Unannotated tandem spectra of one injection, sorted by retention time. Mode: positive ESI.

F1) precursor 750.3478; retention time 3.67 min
strong (>30%): 432.2018
medium (5-30%): 136.0758 180.0658 198.0763 226.0711 233.1173 310.1440 319.1541 372.1441 414.1912 432.1034 433.2051
weak (<5%): 82.0652 133.1013 147.1169 164.0706 199.1118 208.0605 217.1225 242.0661 352.1906 415.1949

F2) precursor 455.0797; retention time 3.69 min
strong (>30%): 287.0703 315.0652 316.0719
medium (5-30%): 288.0749 317.0770 333.0757
weak (<5%): 257.0894 259.0751 303.0660 307.0599 334.0797 349.1844 437.0693 455.0823

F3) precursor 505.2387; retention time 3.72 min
strong (>30%): 267.1705 295.1653
medium (5-30%): 84.0808 168.1019 268.1738 296.1685 323.1601 338.1277 346.1248
weak (<5%): 79.0543 81.0700 156.1020 170.1176 196.0970 239.1756 282.0831 290.0805 313.1759 477.2444

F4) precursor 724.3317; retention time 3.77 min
strong (>30%): 390.1912
medium (5-30%): 138.0550 184.0606 233.1172 330.1341 335.1489 372.1804 376.1752 391.1939 405.1609 405.2247 406.2287
weak (<5%): 133.1014 136.0759 156.0655 200.0554 217.1225 341.1358 358.1662 363.0883 377.1790 406.1647

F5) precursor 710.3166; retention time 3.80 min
strong (>30%): 376.1754
medium (5-30%): 170.0448 233.1173 316.1180 335.1489 358.1652 377.1812
weak (<5%): 133.1012 142.0500 186.0398 189.1275 210.0399 217.1222 330.1707 341.1353 357.1308 375.1407 521.6959

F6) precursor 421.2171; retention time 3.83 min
strong (>30%): 403.2122 421.2213
medium (5-30%): 103.0615 206.1177 224.1283 290.1389 404.2147
weak (<5%): 86.0965 107.0856 162.1277 178.1229 196.1336 198.1129 207.1208 208.1333 229.0463 257.0417 291.1423 363.1084 379.0540 385.2087 402.1965

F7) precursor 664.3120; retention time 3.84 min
strong (>30%): 330.1707 335.1489 341.1358 342.1395 343.1495 344.1532
medium (5-30%): 95.0493 182.0449 203.1044 282.0831 317.1382 329.1487 330.1362 331.1754 336.1520 338.1277 345.1603 346.1266 495.2658 497.2012 497.7028 505.1989

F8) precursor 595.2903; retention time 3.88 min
strong (>30%): 261.1486 335.1488 554.2057
medium (5-30%): 262.1521 272.0807 277.1048 317.1383 341.1358 555.2088 572.2159
weak (<5%): 95.0492 198.1127 290.0909 336.1519

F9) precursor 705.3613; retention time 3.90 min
strong (>30%): 341.1357 387.2141
medium (5-30%): 247.1669 388.2172
weak (<5%): 248.1703 342.1393 385.1724 386.1756 388.1385

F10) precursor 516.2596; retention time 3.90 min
strong (>30%): 319.1539
medium (5-30%): 107.0856 153.0884 183.0993 301.1433 320.1573
weak (<5%): 79.0544 81.0699 95.0491 133.1011 151.0731 153.0183 155.0338 165.0905 181.0496 191.0699 198.1128 207.0649 272.0811 338.0034 486.2147 516.2537

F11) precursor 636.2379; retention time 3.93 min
strong (>30%): 457.1450 636.2391
medium (5-30%): 180.1019 278.0503 439.1342 442.0848 456.1504 458.1474
weak (<5%): 124.0394 138.0913 277.0545 362.0710 383.0717 401.0818 415.1349 440.1370 471.1247 472.1317 579.1679

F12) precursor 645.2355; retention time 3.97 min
strong (>30%): 392.0665 448.1290
medium (5-30%): 336.0039 345.0165 393.0694 449.1321
weak (<5%): 334.9958 350.0558 374.0558 627.2174

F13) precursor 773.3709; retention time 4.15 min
strong (>30%): 455.2266
medium (5-30%): 313.1635 331.1741 341.1711 349.1846 456.2297
weak (<5%): 321.1898 341.1349 350.1877 419.1748 420.1783

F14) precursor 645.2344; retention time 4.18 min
strong (>30%): 392.0665 448.1290
medium (5-30%): 336.0041 345.0166 393.0694 449.1322
weak (<5%): 334.9956 350.0563 374.0561

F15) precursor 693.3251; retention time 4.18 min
strong (>30%): 315.1568 341.1358 375.1778
medium (5-30%): 111.0441 293.1749 316.1600 342.1394 376.1813
weak (<5%): 275.1646 339.1202 340.1222 357.1312 358.1343 359.1413 419.1754

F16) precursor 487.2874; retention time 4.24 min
strong (>30%): 469.2763
medium (5-30%): 123.0822 181.0495 199.0603 211.0601 311.2005 373.2181 389.2476 401.2133 407.2580 451.2664 468.2796 470.2795 487.2898
weak (<5%): 161.0962 163.1117 165.0548 173.0962 175.1118 349.2169 390.0728 408.2613

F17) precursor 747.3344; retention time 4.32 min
strong (>30%): 303.1591 385.1623
medium (5-30%): 95.0492 191.0703 191.1067 235.0966 304.1624 386.1656
weak (<5%): 67.0544 165.0546 271.1331 285.1485 419.1758

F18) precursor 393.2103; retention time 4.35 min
strong (>30%): 165.0547 287.1642 288.1676
medium (5-30%): 139.0390 166.0581 182.0448 188.0707 231.1016 232.1087 348.1807
weak (<5%): 81.0700 133.1013 135.1168 147.1169 149.1325 177.0886 178.0924 207.0993 208.1026 233.1154 333.1696 349.1280

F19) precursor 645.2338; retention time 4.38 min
strong (>30%): 392.0664 448.1289
medium (5-30%): 116.0707 336.0038 345.0167 388.1950 393.0691 449.1320
weak (<5%): 70.0653 86.0965 334.9950 335.1487 350.0558 374.0557 387.1910 415.1864 416.1891 529.2739

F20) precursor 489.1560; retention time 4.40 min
strong (>30%): 392.0664 448.1290
medium (5-30%): 336.0040 345.0166 393.0693 449.1322
weak (<5%): 278.9825 334.9959 350.0553 374.0559 391.0582 489.1527

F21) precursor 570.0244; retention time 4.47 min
strong (>30%): 570.0242
medium (5-30%): 456.1627
weak (<5%): 315.9657 330.9891 349.0007 440.2050 457.1660

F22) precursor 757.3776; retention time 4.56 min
strong (>30%): 437.2157
medium (5-30%): 343.1515 438.2187
weak (<5%): 163.0365 203.1043 401.1947 439.2225

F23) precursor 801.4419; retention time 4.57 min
strong (>30%): 387.2143 437.2159
medium (5-30%): 247.1670 388.2177 434.2074 434.7088 438.2189
weak (<5%): 58.0655 248.1704 312.1707 401.1955 415.2337

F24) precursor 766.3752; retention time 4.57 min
strong (>30%): 352.1518 437.2159
medium (5-30%): 438.2188
weak (<5%): 333.1696 335.1482 353.1548 401.1952 415.2334

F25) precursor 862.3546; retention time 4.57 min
strong (>30%): 392.0664 448.1289
medium (5-30%): 336.0039 345.0165 393.0691 449.1321
weak (<5%): 334.9958 374.0558 391.0593 622.1951 665.2499

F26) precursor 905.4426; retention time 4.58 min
strong (>30%): 418.2011 491.2177
medium (5-30%): 147.1169 184.0758 188.0707 212.0708 215.0816 217.1223 233.1172 358.1435 400.1905 419.2043 492.2208
weak (<5%): 130.0652 159.0916 210.0550 228.0656 252.0657 257.0923 401.1936 417.1935 473.2066

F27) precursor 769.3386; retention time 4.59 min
strong (>30%): 355.1151
medium (5-30%): 356.1183 437.2158 439.2310
weak (<5%): 438.2186 440.2342

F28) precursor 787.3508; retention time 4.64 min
strong (>30%): 371.1102 439.2318
medium (5-30%): 327.1203 372.1137 440.2348
weak (<5%): 403.2108

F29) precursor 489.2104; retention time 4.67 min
strong (>30%): 392.0664 448.1290 489.2092
medium (5-30%): 336.0040 345.0167 374.0558 393.0694 449.1321
weak (<5%): 74.0965 278.9826 325.1409 334.9959 350.0557 391.0581 443.2535 471.2479

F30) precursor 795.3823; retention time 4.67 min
strong (>30%): 439.2314
medium (5-30%): 212.0449 379.1395 437.2159 438.2192 440.2344
weak (<5%): 214.0420 381.1364 403.2101

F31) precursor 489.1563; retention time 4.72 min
strong (>30%): 392.0664 448.1290
medium (5-30%): 336.0040 345.0165 374.0559 393.0692 449.1322
weak (<5%): 180.1018 278.9825 334.9954 350.0557 391.0579

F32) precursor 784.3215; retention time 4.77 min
strong (>30%): 392.0664 448.1289
medium (5-30%): 277.1798 336.0038 345.0165 393.0690 449.1320
weak (<5%): 147.1169 334.9962 350.0555 374.0559

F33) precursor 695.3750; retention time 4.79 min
strong (>30%): 299.1617 359.1828
medium (5-30%): 111.0441 277.1798 300.1651 357.1674 358.1707 360.1862
weak (<5%): 147.1168 259.1695

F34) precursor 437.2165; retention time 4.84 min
strong (>30%): 303.1590 437.2142
medium (5-30%): 181.0496 248.1044 304.1624 401.1939 419.2038
weak (<5%): 163.1118 210.0374 275.1641 287.1642 329.1384 344.1857 418.1915

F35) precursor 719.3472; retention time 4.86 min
strong (>30%): 383.1462
medium (5-30%): 111.0441 299.1616 323.1252 352.1906 359.1826 370.2010 384.1496 701.3419 719.3528
weak (<5%): 86.0964 216.0392 277.1797 324.1282 324.1942 342.2061 360.1860

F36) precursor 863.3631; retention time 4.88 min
strong (>30%): 392.0664 448.1292
medium (5-30%): 336.0039 393.0694 434.1134 449.1329 469.1547 576.2278 604.2231 622.2330 666.2596
weak (<5%): 345.0164 374.0559 378.0504 390.0712 394.0449 425.1281 446.1342 534.1907 561.2123 623.2366 667.2654

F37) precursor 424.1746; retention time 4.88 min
strong (>30%): 383.1462
medium (5-30%): 323.1252 384.1496 424.1742
weak (<5%): 172.0392 190.0499 216.0394 324.1286

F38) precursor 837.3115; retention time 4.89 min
strong (>30%): 392.0663 448.1289
medium (5-30%): 336.0038 345.0163 393.0692 449.1321
weak (<5%): 374.0557 391.0590 419.0901 489.1557

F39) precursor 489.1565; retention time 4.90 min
strong (>30%): 392.0663 448.1288
medium (5-30%): 336.0038 345.0165 374.0558 393.0692 449.1319
weak (<5%): 180.1019 278.9824 334.9954 350.0556 391.0580

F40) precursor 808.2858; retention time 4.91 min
strong (>30%): 392.0663 448.1289
medium (5-30%): 336.0039 345.0164 393.0691 419.1749 449.1319
weak (<5%): 334.9962 350.0557 374.0558 391.0587

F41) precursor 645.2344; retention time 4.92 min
strong (>30%): 392.0665 448.1291
medium (5-30%): 336.0040 345.0168 393.0693 449.1322
weak (<5%): 70.0653 116.0707 124.0870 176.0820 334.9960 350.0559 374.0561

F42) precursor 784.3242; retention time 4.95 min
strong (>30%): 392.0665 448.1290
medium (5-30%): 277.1798 336.0039 393.0694 449.1320
weak (<5%): 345.0166 374.0558

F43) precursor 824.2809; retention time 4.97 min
strong (>30%): 392.0663 448.1289
medium (5-30%): 336.0038 393.0691 449.1319 523.1650 627.1754
weak (<5%): 345.0166 374.0558

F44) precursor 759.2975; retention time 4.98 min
strong (>30%): 383.1464
medium (5-30%): 323.1253 384.1497 399.1414
weak (<5%): 339.1203

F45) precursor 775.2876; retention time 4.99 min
strong (>30%): 399.1415
medium (5-30%): 339.1203 383.1467 400.1446 415.1679
weak (<5%): 295.1303 340.1237 379.1521 392.0656 397.1622 438.2266 448.1292

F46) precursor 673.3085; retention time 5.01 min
strong (>30%): 560.2254 673.3088
medium (5-30%): 95.0493 454.2227 532.2313 561.2283
weak (<5%): 67.0545 105.0699 107.0856 147.1171 342.1339 351.1440 368.1112 432.2148 455.2267 462.1526 466.2209 478.2198 516.2362 533.2299 534.2464 559.2406

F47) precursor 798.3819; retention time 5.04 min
strong (>30%): 438.2250
medium (5-30%): 383.1465 394.1988 439.2285
weak (<5%): 210.0374 395.2022

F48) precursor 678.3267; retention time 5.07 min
strong (>30%): 243.1382 303.1592 376.1755 377.1576
medium (5-30%): 161.0598 173.1327 201.0912 205.0498
weak (<5%): 88.0393 97.0285 133.1013 147.1171 159.1171 175.0754 215.1432 223.0607 244.1416 299.1281 304.1624 317.1382 348.1809

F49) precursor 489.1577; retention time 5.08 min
strong (>30%): 392.0664 448.1289
medium (5-30%): 271.0602 336.0039 345.0166 374.0560 393.0693 449.1321
weak (<5%): 278.9824 334.9955 350.0556 372.1803 391.0581 461.2280

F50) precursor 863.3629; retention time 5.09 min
strong (>30%): 392.0664 448.1293
medium (5-30%): 336.0041 393.0693 394.0449 425.1279 449.1331 469.1545 576.2280 604.2232 622.2328 666.2599
weak (<5%): 332.0818 345.0166 345.1168 350.0557 374.0563 534.1907 561.2125 605.2263 623.2364 667.2642

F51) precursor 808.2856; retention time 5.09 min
strong (>30%): 392.0665 448.1291
medium (5-30%): 336.0040 393.0694 449.1322
weak (<5%): 345.0166 374.0562 376.0559 391.0581 432.1187 434.1136 489.1558

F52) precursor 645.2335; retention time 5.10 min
strong (>30%): 392.0667 448.1292
medium (5-30%): 336.0041 345.0168 393.0694 449.1324
weak (<5%): 278.9823 334.9956 350.0558 374.0562

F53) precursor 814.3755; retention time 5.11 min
strong (>30%): 438.2250
medium (5-30%): 394.1988 439.2283
weak (<5%): 210.0375 395.2021

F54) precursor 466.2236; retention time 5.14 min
strong (>30%): 466.2223
medium (5-30%): 133.1041 354.1350 406.1642 448.2121
weak (<5%): 91.0565 95.0516 105.0724 107.0881 147.1198 287.2007 305.2111 316.1178 318.0974 328.1180 341.1255 342.1352 354.1725 370.1642 398.1598 447.3078 449.2154

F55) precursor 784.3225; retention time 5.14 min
strong (>30%): 392.0665 448.1290
medium (5-30%): 99.0441 254.9825 301.0607 329.0558 336.0041 393.0692 449.1322 465.1595 497.1861 557.2068 587.2180
weak (<5%): 69.0336 147.1171 272.9932 311.0446 345.0167 374.0558 482.1625 498.1886 558.2101

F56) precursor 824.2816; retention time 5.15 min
strong (>30%): 392.0666 448.1291
medium (5-30%): 336.0039 345.0168 393.0695 449.1322 523.1653 627.1754
weak (<5%): 334.9956 350.0561 374.0560 524.1692 583.1868

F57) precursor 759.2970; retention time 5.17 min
strong (>30%): 383.1467
medium (5-30%): 323.1255 384.1501 399.1416
weak (<5%): 324.1294 339.1205 392.0669 400.1444 448.1291

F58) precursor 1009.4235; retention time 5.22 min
strong (>30%): 392.0665 448.1290 812.3184
medium (5-30%): 336.0040 345.0165 393.0692 449.1320 524.1591 813.3212
weak (<5%): 334.9954 374.0557 496.1595 497.1609 584.2836 616.2194 643.2206 664.2427

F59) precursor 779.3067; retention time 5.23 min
strong (>30%): 392.0666 448.1292
medium (5-30%): 336.0041 345.0167 393.0694 449.1322 582.2023
weak (<5%): 334.9957 350.0558 374.0561 583.2058

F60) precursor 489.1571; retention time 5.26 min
strong (>30%): 392.0664 448.1290
medium (5-30%): 336.0039 345.0166 374.0560 393.0692 449.1321
weak (<5%): 180.1019 278.9824 334.9958 337.0069 350.0556 391.0581 419.0898 470.2789

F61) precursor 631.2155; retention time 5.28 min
strong (>30%): 327.1567 378.0509 392.0667 434.1135 599.2619
medium (5-30%): 86.0946 325.1408 336.0033 340.1902 345.0161 358.2014 372.2173 379.0535 386.1965 400.2126 435.1160 448.1292 471.2854 499.2813 600.2657
weak (<5%): 288.1596 359.2049

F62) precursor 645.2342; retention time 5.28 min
strong (>30%): 392.0666 448.1292
medium (5-30%): 336.0041 345.0167 393.0695 449.1323
weak (<5%): 278.9825 334.9951 350.0555 374.0558

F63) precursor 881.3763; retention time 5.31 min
strong (>30%): 392.0665 448.1290 622.2330
medium (5-30%): 165.0547 287.1643 314.1881 326.0559 336.0038 345.0170 393.0690 449.1322 535.1894 549.2104 563.2197 577.2347 578.2425 593.1939 607.2090 623.2354 640.2422 662.2542 684.2732

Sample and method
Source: Alternaria
Mass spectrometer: Q Exactive
Time: 3 weeks
Method: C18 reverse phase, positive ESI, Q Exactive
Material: fungal culture extract
Extract: ethyl acetate
Data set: Chemical and Genetic Fungal Diversity
Tags: LCMS, ALTERNARIA
